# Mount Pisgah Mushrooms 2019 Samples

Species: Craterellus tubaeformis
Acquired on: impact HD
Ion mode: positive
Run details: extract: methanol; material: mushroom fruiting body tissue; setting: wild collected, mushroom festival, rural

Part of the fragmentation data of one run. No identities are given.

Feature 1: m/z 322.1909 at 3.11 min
262.1668;1.000
105.0427;0.619
322.1919;0.163
263.1700;0.128
244.1543;0.054
106.0464;0.047

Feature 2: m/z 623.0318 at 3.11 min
623.0322;1.000
540.0046;0.926
477.9848;0.374
558.0149;0.286
475.9886;0.190
393.9645;0.179
455.9810;0.174
413.9729;0.139
415.9640;0.133
541.0069;0.094
331.9435;0.089
351.9518;0.082
457.9784;0.068
333.9411;0.052
395.9608;0.050
289.9315;0.045
311.9356;0.041

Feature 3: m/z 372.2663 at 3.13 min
372.2660;1.000
156.1164;0.832
174.1284;0.827
202.1260;0.235
314.2218;0.154
157.1199;0.138
356.2703;0.118
132.0416;0.101
216.1423;0.101
342.1602;0.094
95.0571;0.082
175.1324;0.080
158.1323;0.077
354.2540;0.074
184.1151;0.043
370.1548;0.041
137.0720;0.040
278.1421;0.038
252.1416;0.033

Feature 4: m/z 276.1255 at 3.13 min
105.0428;1.000
276.1247;0.267
172.0555;0.111
103.0274;0.082
106.0464;0.073

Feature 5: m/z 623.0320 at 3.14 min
623.0320;1.000
540.0038;0.889
477.9838;0.296
558.0157;0.259
475.9889;0.209
393.9635;0.163
455.9810;0.136
331.9437;0.102
415.9665;0.101
541.0032;0.100
413.9712;0.098
351.9491;0.059
289.9293;0.052
457.9789;0.049
353.9482;0.045
290.9172;0.042
395.9625;0.041

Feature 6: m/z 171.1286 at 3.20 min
72.0128;1.000
171.1288;0.390
83.0556;0.333
89.0415;0.221
145.0407;0.061
81.0387;0.052
121.9935;0.049
128.0357;0.049
105.0182;0.045
155.0472;0.044

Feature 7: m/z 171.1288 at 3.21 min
72.0130;1.000
89.0422;0.226
83.0557;0.195
171.1289;0.173

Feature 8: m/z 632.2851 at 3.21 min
145.0380;1.000
199.0532;0.441
274.0900;0.317
256.0788;0.187
209.0999;0.158
339.1536;0.122
485.2278;0.121
614.2764;0.120
417.2314;0.097
130.0253;0.089
323.1582;0.088
173.0755;0.083
153.0440;0.075
181.0408;0.075
191.0871;0.074
99.0278;0.071
211.0548;0.070
146.0406;0.065
163.0907;0.064
467.2185;0.054
275.0934;0.053
615.2747;0.047
221.1000;0.045
486.2312;0.043
291.1829;0.043
184.0596;0.042
200.0561;0.042

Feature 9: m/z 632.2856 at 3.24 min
145.0383;1.000
199.0530;0.547
274.0901;0.322
256.0781;0.227
209.0995;0.140
181.0413;0.133
339.1542;0.131
130.0250;0.130
485.2247;0.130
99.0274;0.104
191.0872;0.098
163.0909;0.091
153.0445;0.090
417.2337;0.086
614.2771;0.086
221.1009;0.078
211.0550;0.074
275.0895;0.072
146.0421;0.071
291.1830;0.063
467.2154;0.062
184.0605;0.062
182.0444;0.058
86.0669;0.056
257.0807;0.055
173.0772;0.055
177.0135;0.052
630.3199;0.052
272.1080;0.051
155.0599;0.050
323.1583;0.050
127.0252;0.048
615.2725;0.047
200.0549;0.046
139.0326;0.045
181.1015;0.044

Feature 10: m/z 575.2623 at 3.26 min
217.0653;1.000
130.0255;0.989
199.0535;0.146
154.0275;0.122
84.0150;0.116
218.0683;0.110
88.0105;0.096
200.0374;0.094
131.0283;0.068
171.0559;0.058
410.1926;0.052

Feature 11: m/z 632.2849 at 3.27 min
145.0380;1.000
199.0531;0.501
274.0901;0.397
256.0788;0.239
181.0411;0.142
130.0255;0.140
99.0274;0.138
209.0999;0.103
153.0440;0.096
339.1534;0.089
211.0536;0.081
467.2170;0.079
146.0414;0.076
200.0568;0.075
485.2277;0.072
182.0438;0.066
173.0759;0.066
291.1839;0.059
275.0923;0.058
191.0881;0.058
127.0255;0.057
323.1570;0.057
614.2751;0.055
163.0908;0.050
221.1015;0.041
257.0796;0.041

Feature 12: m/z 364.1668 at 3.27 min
123.0189;1.000
165.0336;0.686
147.0214;0.577
119.0238;0.387
364.1674;0.097
95.0212;0.094
124.0226;0.076
148.0253;0.055
346.1551;0.050
121.0386;0.047
120.0276;0.046
166.0377;0.046
91.0252;0.044

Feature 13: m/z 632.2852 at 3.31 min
145.0380;1.000
199.0536;0.464
274.0905;0.436
237.1056;0.202
256.0783;0.191
130.0254;0.165
465.2526;0.128
181.0421;0.123
99.0278;0.123
485.2267;0.113
273.0950;0.104
209.1000;0.100
263.1256;0.093
207.0816;0.093
151.0251;0.093
153.0441;0.089
211.0536;0.087
403.2519;0.080
614.2725;0.077
173.0757;0.069
200.0570;0.069
429.2288;0.068
323.1565;0.065
127.0266;0.064
464.2469;0.063
182.0442;0.061
146.0415;0.060
291.1826;0.060
275.0925;0.057
382.1967;0.053
447.2404;0.050
385.2379;0.049
339.1517;0.045
191.0878;0.044
163.0904;0.043
136.0146;0.042

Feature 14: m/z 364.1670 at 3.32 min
123.0189;1.000
165.0335;0.614
147.0213;0.568
119.0237;0.489
95.0209;0.134
124.0226;0.081
364.1665;0.079
148.0248;0.057
120.0276;0.052
121.0394;0.051
166.0369;0.048
91.0256;0.046

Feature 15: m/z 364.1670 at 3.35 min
123.0192;1.000
165.0335;0.633
147.0213;0.604
119.0231;0.374
95.0200;0.113
364.1668;0.083
362.2273;0.080
124.0231;0.076
109.0738;0.075
95.0566;0.074
148.0231;0.070
120.0251;0.068
346.1560;0.061
91.0251;0.060
136.0509;0.057
137.0374;0.054
103.0281;0.051
107.0207;0.047
137.0720;0.040

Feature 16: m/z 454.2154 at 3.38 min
145.9984;1.000
454.2148;0.534
270.0967;0.452
240.1434;0.439
210.0952;0.413
284.1368;0.374
178.1032;0.318
196.1148;0.317
142.0996;0.263
257.1351;0.256
204.1205;0.245
154.1007;0.188
405.2307;0.177
225.1078;0.173
209.1109;0.163
168.1173;0.158
331.1766;0.151
387.2201;0.137
207.0822;0.129
198.0946;0.128
102.0039;0.119
152.0852;0.111
452.2440;0.108
138.0675;0.103
125.0711;0.101
162.1064;0.098
136.0880;0.096
150.1059;0.093
206.0987;0.088
252.1451;0.088
166.1020;0.086
147.0018;0.085
435.2442;0.081
256.1398;0.077
182.0611;0.076
232.1181;0.074

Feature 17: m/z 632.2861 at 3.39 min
371.2126;1.000
452.1862;0.561
389.2229;0.510
199.0535;0.426
329.2021;0.364
347.2170;0.347
145.0379;0.331
630.3451;0.320
274.0916;0.315
372.2225;0.217
273.0962;0.202
289.1672;0.179
343.2150;0.175
468.2921;0.169
273.1731;0.161
256.0783;0.152
207.0857;0.151
325.2077;0.143
353.2033;0.141
129.0777;0.141
330.2034;0.141
390.2282;0.141
629.3295;0.136
159.0678;0.135
345.1938;0.134
291.1781;0.133
407.2377;0.130
209.0397;0.124
263.1253;0.122
209.0991;0.119
629.3054;0.114
287.1861;0.112
241.1430;0.111
361.2280;0.111
453.1868;0.110
313.1725;0.106

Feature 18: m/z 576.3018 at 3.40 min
444.2553;1.000
260.1366;0.661
136.0380;0.476
576.3016;0.371
445.2582;0.319
426.2438;0.176
261.1400;0.118
392.1847;0.112
244.1047;0.078
125.0713;0.070
427.2463;0.052
109.0384;0.049
446.2601;0.042

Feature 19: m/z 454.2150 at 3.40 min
145.9985;1.000
270.0969;0.605
454.2145;0.501
204.1204;0.279
207.0815;0.186
102.0036;0.117
331.1783;0.108
284.1376;0.105
210.0957;0.102
240.1450;0.096
271.0995;0.090
125.0713;0.088
226.1036;0.088
147.0013;0.077
178.1033;0.074
196.1149;0.065
405.2310;0.058
257.1359;0.054
451.2775;0.052
313.1652;0.052
154.1009;0.047
225.1073;0.047
205.1228;0.046
142.1002;0.044
109.0377;0.043
288.1837;0.042
209.1107;0.041

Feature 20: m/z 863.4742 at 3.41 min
432.2328;1.000
433.2371;0.254
454.2147;0.250
248.1145;0.118
455.2194;0.073
124.0142;0.072
434.2384;0.058

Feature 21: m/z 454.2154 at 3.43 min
451.2742;1.000
265.1407;0.588
270.0973;0.410
419.2473;0.401
452.2776;0.400
204.1203;0.321
279.1566;0.279
145.9986;0.261
454.2148;0.252
207.0816;0.219
95.0574;0.168
420.2499;0.162
234.1201;0.161
249.1097;0.149
264.1330;0.146
208.1030;0.116
266.1438;0.111
405.2309;0.094
401.2372;0.090
278.1486;0.088
286.1687;0.081
229.1278;0.081
433.2627;0.078
179.0613;0.076
247.1299;0.075
123.0544;0.069
304.1803;0.068
125.0704;0.068
280.1607;0.067
226.1038;0.067
387.2197;0.067
205.0804;0.062
284.1702;0.062
331.1778;0.062
313.1673;0.060
141.0685;0.059

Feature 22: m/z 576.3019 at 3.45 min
444.2553;1.000
260.1367;0.832
136.0380;0.518
576.3011;0.424
445.2583;0.303
426.2442;0.236
392.1855;0.152
261.1398;0.139
244.1040;0.095
427.2477;0.069
125.0711;0.068
109.0380;0.047
393.1907;0.043
268.0897;0.041

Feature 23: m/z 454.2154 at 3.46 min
145.9986;1.000
451.2776;0.396
454.2158;0.393
270.0977;0.332
452.2762;0.298
452.2382;0.231
265.1410;0.217
223.0921;0.174
102.0031;0.167
419.2477;0.159
123.0565;0.156
156.1536;0.136
279.1549;0.120
271.1000;0.119
331.1755;0.116
451.2271;0.115
251.1222;0.106
147.0006;0.098
207.0792;0.096
204.1207;0.095
141.0644;0.092
145.0793;0.089
110.0442;0.082
239.0732;0.080
365.1819;0.080
105.0419;0.079
95.0573;0.077
86.0650;0.075
420.2533;0.075
146.0424;0.073
297.1679;0.073
266.1388;0.072
190.0692;0.072
104.0794;0.070
224.0959;0.070
247.1360;0.069

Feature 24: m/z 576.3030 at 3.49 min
444.2556;1.000
260.1365;0.958
574.3067;0.810
576.3052;0.743
136.0376;0.657
445.2592;0.585
266.0880;0.534
261.1436;0.413
217.0640;0.381
130.0262;0.288
407.2455;0.280
291.1851;0.274
393.1940;0.272
390.1862;0.256
426.2433;0.244
543.3065;0.241
427.2533;0.234
392.1832;0.206
107.0247;0.205
248.0814;0.205
573.3099;0.189
236.1357;0.187
446.2628;0.182
269.1052;0.173
244.1042;0.172
137.0232;0.171
267.1306;0.169
86.0681;0.158
243.1296;0.153
178.0659;0.142
185.0769;0.141
394.2079;0.136
149.0732;0.132
448.2573;0.131
391.2218;0.130
125.0708;0.129

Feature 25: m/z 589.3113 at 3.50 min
407.2460;1.000
215.1222;0.590
163.0909;0.323
107.0223;0.316
165.0341;0.315
262.1298;0.313
299.1115;0.312
389.2255;0.307
191.0480;0.302
291.1842;0.277
283.1155;0.275
408.2506;0.250
345.1956;0.231
173.0757;0.205
589.3193;0.191
334.2272;0.189
198.0943;0.187
121.0762;0.185
371.2134;0.182
145.0777;0.171
149.0728;0.162
179.0879;0.140
209.0999;0.139
191.0876;0.136
135.0942;0.131
273.1728;0.129
148.0518;0.122
216.1247;0.119
199.1248;0.115
146.0750;0.112
161.0744;0.111
458.2682;0.107
263.1348;0.099
162.0716;0.096
335.1760;0.095
132.0569;0.094

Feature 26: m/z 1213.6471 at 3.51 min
607.3220;1.000
608.3259;0.365
299.1117;0.131
407.2457;0.086
609.3272;0.071
614.2744;0.064
425.2583;0.063
442.2620;0.051

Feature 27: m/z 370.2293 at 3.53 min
370.2290;1.000
300.1478;0.862
301.1511;0.175
282.1363;0.160
184.0568;0.066
283.1387;0.035

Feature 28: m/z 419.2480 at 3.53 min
419.2480;1.000
275.1270;0.238
247.1278;0.188
290.1504;0.180
401.2397;0.111
402.2253;0.107
417.2344;0.099
403.2487;0.097
387.2202;0.079
291.1523;0.078
248.0816;0.076
222.0977;0.076
105.0421;0.065
388.2277;0.064
343.2265;0.060
95.0567;0.057
364.2021;0.056
248.1351;0.053
234.1241;0.052
361.1678;0.051
276.1290;0.051
237.1090;0.050
389.2328;0.046
205.0766;0.046
273.1473;0.043
208.1045;0.042
175.1002;0.041
288.1813;0.040
344.1797;0.039
416.2473;0.038
357.2487;0.037
233.0782;0.037
209.1099;0.036
404.2307;0.036
189.1203;0.035
95.0223;0.035

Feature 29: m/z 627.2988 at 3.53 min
627.2983;1.000
443.1834;0.558
259.0654;0.215
444.1878;0.162
624.0308;0.122
391.2022;0.103
625.3163;0.079
207.0805;0.061
267.1178;0.043
625.3543;0.042
609.2924;0.038
260.0697;0.037
319.0866;0.034
381.1670;0.032
407.2458;0.032
624.3499;0.030
624.2832;0.026
445.1910;0.024
465.2412;0.023
392.2038;0.023

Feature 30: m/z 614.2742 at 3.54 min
145.0379;1.000
291.1832;0.503
451.2215;0.430
199.0536;0.406
125.0704;0.306
274.0903;0.257
179.0287;0.232
184.0602;0.225
285.1137;0.192
308.0791;0.177
181.0413;0.168
209.1001;0.166
256.0782;0.164
162.0011;0.157
173.0762;0.150
273.1715;0.148
523.2451;0.147
323.1567;0.144
339.1525;0.131
163.0903;0.123
130.0257;0.122
191.0882;0.116
99.0277;0.105
149.0732;0.095
153.0448;0.091
145.0774;0.087
127.0267;0.078
292.1852;0.077
452.2238;0.077
211.0544;0.075
598.2798;0.071
341.1074;0.069
485.2250;0.066
469.2325;0.066
210.1001;0.061
233.0421;0.061

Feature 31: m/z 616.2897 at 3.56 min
145.0380;1.000
199.0527;0.422
274.0908;0.336
434.2487;0.205
390.2213;0.167
130.0255;0.163
256.0795;0.133
291.1830;0.125
209.1000;0.117
99.0275;0.112
181.0408;0.098
173.0752;0.092
614.3141;0.089
153.0434;0.082
177.0123;0.082
288.1096;0.080
540.0011;0.073
451.2237;0.071
125.0715;0.065
435.2496;0.057
163.0897;0.055
191.0896;0.055
467.2186;0.053
358.1931;0.051
127.0258;0.051
179.0291;0.051
452.2607;0.050
275.0941;0.049
200.0562;0.049
273.1727;0.048
184.0611;0.047
382.1963;0.044
596.3074;0.044
149.0746;0.043
452.2234;0.042
211.0548;0.042

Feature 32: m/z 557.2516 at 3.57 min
407.2478;1.000
130.0257;0.695
217.0653;0.586
408.2507;0.242
426.2452;0.183
291.1833;0.088
84.0149;0.072
154.0279;0.070
200.0366;0.063
88.0108;0.059
218.0674;0.057
427.2472;0.055
171.0567;0.050
131.0286;0.045
555.3040;0.040

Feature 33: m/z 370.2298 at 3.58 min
370.2295;1.000
300.1481;0.367
282.1368;0.086
301.1516;0.080
184.0563;0.045
254.1398;0.042
283.1396;0.019

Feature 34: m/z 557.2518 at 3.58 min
426.2440;1.000
130.0256;0.463
217.0647;0.382
427.2473;0.223
407.2482;0.178
136.0379;0.126
84.0148;0.061
209.0996;0.058
408.2439;0.051
200.0376;0.047
291.1840;0.045
154.0281;0.043

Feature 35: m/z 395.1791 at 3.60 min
395.1784;1.000
211.0589;0.952
207.0815;0.260
303.1448;0.248
377.1674;0.166
270.1573;0.108
212.0630;0.107
304.1498;0.056
222.1060;0.054
332.1860;0.046
208.0848;0.039
148.0615;0.039
380.1532;0.039

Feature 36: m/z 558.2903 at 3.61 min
426.2440;1.000
130.0258;0.352
427.2473;0.322
217.0651;0.265
558.2905;0.215
136.0378;0.166
209.1003;0.068
291.1831;0.064
408.2335;0.056
173.0758;0.049
84.0144;0.041
200.0377;0.040

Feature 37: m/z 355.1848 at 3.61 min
173.0424;1.000
109.0377;0.377
110.0456;0.293
325.0240;0.292
105.0434;0.279
149.0743;0.279
163.0897;0.232
81.0403;0.218
81.0044;0.208
95.0208;0.192
107.0236;0.182
161.0742;0.164
297.0264;0.161
175.0885;0.138
107.0588;0.126
121.0749;0.122
121.0394;0.118
95.0566;0.111
133.0415;0.108
145.0772;0.108
123.0542;0.106
131.0615;0.101
137.0717;0.098
108.0299;0.088
147.0940;0.088
79.0234;0.087
93.0418;0.086
174.0444;0.083
129.0437;0.083
167.1328;0.083
91.0259;0.081
117.0432;0.081
291.1826;0.080
133.0766;0.079
119.0604;0.078
147.0568;0.077

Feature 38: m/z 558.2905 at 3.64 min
426.2442;1.000
427.2473;0.320
136.0381;0.264
558.2903;0.247
408.2332;0.055
291.1838;0.045
428.2502;0.040

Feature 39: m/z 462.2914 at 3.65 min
154.0760;1.000
173.0426;0.635
278.1730;0.525
460.2708;0.317
149.0742;0.272
163.0916;0.258
262.1681;0.241
155.0758;0.215
358.2625;0.207
122.0469;0.197
105.0436;0.190
109.0387;0.180
444.2722;0.170
110.0451;0.168
355.1853;0.166
337.1754;0.165
192.1550;0.164
459.2817;0.160
273.1699;0.155
207.0816;0.151
279.1870;0.136
279.1598;0.128
81.0425;0.125
174.1107;0.113
145.0794;0.111
121.0778;0.110
428.2697;0.107
348.2081;0.106
119.0592;0.105
164.0915;0.104
120.0547;0.104
147.0578;0.103
188.0880;0.101
95.0574;0.099
401.3098;0.094
443.2446;0.094

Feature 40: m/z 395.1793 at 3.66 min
211.0590;1.000
395.1783;0.736
207.0822;0.216
303.1445;0.188
377.1672;0.171
212.0617;0.109
213.0554;0.052
148.0634;0.045
